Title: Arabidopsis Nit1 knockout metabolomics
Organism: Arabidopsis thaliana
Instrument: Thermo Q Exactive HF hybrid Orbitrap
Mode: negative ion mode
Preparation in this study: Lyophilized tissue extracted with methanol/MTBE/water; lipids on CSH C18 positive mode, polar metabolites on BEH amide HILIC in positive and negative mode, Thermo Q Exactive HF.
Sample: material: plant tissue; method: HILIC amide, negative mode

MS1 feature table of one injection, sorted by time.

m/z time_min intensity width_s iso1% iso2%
96.959 5.26 3.3e6 3 - -
187.860 5.27 3.1e6 13 - -
557.022 5.27 2.1e6 2 18 12
486.141 5.27 1.4e6 4 25 4
162.838 5.27 1.4e6 13 - -
299.986 5.27 1.2e6 2 8 9
119.266 5.27 8.8e5 4 - -
119.269 5.27 4.7e5 4 - -
141.867 5.27 4.0e5 11 - -
241.002 5.27 3.9e5 2 - -
194.927 5.27 3.1e5 9 - -
315.012 5.27 2.7e5 3 - -
320.959 5.27 2.6e5 2 - -
395.193 5.27 2.6e5 5 - -
143.864 5.27 2.4e5 10 - -
446.046 5.27 2.4e5 3 32 -
96.959 5.27 3.0e6 2 - -
91.003 5.27 1.6e6 2 - -
475.146 5.27 5.2e5 6 18 14
85.028 5.28 7.9e5 2 6 -
87.008 5.29 1.7e6 8 - -
91.002 5.30 2.1e6 9 - -
258.011 5.30 3.8e5 2 - -
505.258 5.30 1.5e6 2 23 -
85.028 5.30 9.2e5 11 5 -
243.899 5.31 2.4e5 7 - -
103.002 5.32 1.1e6 8 4 -
71.013 5.32 1.0e6 8 - -
494.080 5.34 1.9e6 2 20 8
554.347 5.34 1.1e6 3 25 -
177.040 5.34 2.9e5 5 - -
327.109 5.34 1.0e6 4 18 -
223.046 5.34 5.9e5 5 7 -
83.013 5.34 4.0e5 7 - -
132.867 5.35 1.0e6 2 - -
507.274 5.35 2.9e5 2 20 -
606.123 5.36 5.0e5 3 31 -
146.965 5.37 6.0e5 4 - -
133.013 5.37 5.8e5 2 - -
483.273 5.37 3.4e5 2 18 -
162.939 5.37 2.3e5 4 - -
112.987 5.38 1.8e6 6 - -
505.258 5.38 1.5e6 2 27 -
132.867 5.38 1.1e6 9 - -
325.114 5.38 3.7e5 4 - -
115.002 5.39 6.4e5 2 - -
100.003 5.39 5.6e5 9 - -
89.023 5.39 4.7e5 16 - -
273.026 5.39 3.1e5 6 - -
492.104 5.41 2.2e5 3 29 -
279.037 5.42 8.8e5 4 8 -
606.123 5.42 6.9e5 2 37 11
101.023 5.42 5.8e5 10 - -
440.024 5.42 2.2e5 4 - -
248.080 5.43 3.9e5 6 - -
497.168 5.43 2.4e5 4 - -
103.002 5.45 8.1e5 11 - -
115.002 5.46 1.6e6 11 - -
297.119 5.46 1.3e6 4 16 -
179.071 5.46 1.2e6 10 12 -
149.023 5.46 1.2e6 11 9 -
84.769 5.46 9.2e5 10 - -
531.100 5.46 6.4e5 14 24 -
679.153 5.46 3.8e5 4 37 -
701.135 5.46 2.8e5 4 27 -
717.109 5.46 2.5e5 4 39 -
533.167 5.47 3.1e5 2 - -
84.768 5.48 1.7e6 10 - -
164.047 5.48 8.0e5 11 13 -
438.998 5.48 6.6e5 9 23 -
85.019 5.48 2.9e5 10 - -
151.025 5.49 6.9e5 4 - -
338.964 5.49 5.2e5 7 - -
437.040 5.49 5.2e5 3 - -
339.182 5.50 5.8e5 3 - -
502.016 5.50 2.7e5 2 - -
129.018 5.51 1.7e6 2 - -
514.019 5.51 1.1e6 2 15 18
108.515 5.51 7.2e5 3 - -
108.518 5.51 3.9e5 3 - -
194.927 5.51 2.9e5 2 - -
438.053 5.51 2.8e5 3 - -
419.029 5.51 2.6e5 2 - -
114.030 5.53 4.6e5 3 - -
234.041 5.54 1.2e6 8 17 -
135.044 5.54 1.0e6 7 9 -
426.068 5.54 4.7e5 7 18 -
444.100 5.54 3.5e5 5 13 -
574.121 5.54 3.3e5 3 24 -
215.010 5.54 2.1e5 3 - -
241.899 5.55 3.4e5 1 - -
701.135 5.55 2.9e5 5 32 -
91.002 5.55 2.1e6 3 - -
213.078 5.55 4.0e5 32 - -
211.024 5.58 1.9e6 5 10 -
275.152 5.58 9.4e5 4 - -
250.072 5.58 2.8e5 9 - -
192.033 5.63 2.6e5 7 - -
129.018 5.63 2.3e6 8 - -
111.008 5.63 1.4e6 11 - -
